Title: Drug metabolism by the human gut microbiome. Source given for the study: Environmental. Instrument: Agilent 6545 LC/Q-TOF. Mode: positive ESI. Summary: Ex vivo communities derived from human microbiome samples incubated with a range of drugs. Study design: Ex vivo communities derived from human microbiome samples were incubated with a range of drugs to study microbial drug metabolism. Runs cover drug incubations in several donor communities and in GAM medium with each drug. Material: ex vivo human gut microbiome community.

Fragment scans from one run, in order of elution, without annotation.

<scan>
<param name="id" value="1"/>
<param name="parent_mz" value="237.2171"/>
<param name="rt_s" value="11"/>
<mz>237.220 111.070 107.082 212.102 114.939 111.109 173.961 111.092</mz>
<height>100.0 56.1 52.2 8.0 7.4 5.4 4.8 3.2</height>
</scan>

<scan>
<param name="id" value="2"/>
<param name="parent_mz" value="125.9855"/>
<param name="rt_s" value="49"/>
<mz>105.172 105.945 124.255 101.738</mz>
<height>100.0 63.4 62.3 37.2</height>
</scan>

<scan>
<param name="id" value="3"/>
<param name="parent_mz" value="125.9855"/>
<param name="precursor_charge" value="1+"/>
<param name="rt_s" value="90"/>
<mz>101.944 100.950 100.934 110.997 100.959 111.009 102.112 101.985</mz>
<height>100.0 79.5 68.4 66.5 17.9 16.7 13.2 7.3</height>
</scan>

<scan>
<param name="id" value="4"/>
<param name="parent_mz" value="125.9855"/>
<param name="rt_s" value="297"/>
<mz>111.028 114.148 118.146 105.175</mz>
<height>100.0 29.0 16.0 7.2</height>
</scan>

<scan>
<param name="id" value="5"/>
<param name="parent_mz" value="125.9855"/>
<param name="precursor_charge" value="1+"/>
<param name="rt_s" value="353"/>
<mz>118.501</mz>
<height>100.0</height>
</scan>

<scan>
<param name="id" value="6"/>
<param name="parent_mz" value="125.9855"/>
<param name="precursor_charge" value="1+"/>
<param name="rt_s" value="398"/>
<mz>100.933 100.956 109.074 100.967</mz>
<height>100.0 85.6 25.4 20.0</height>
</scan>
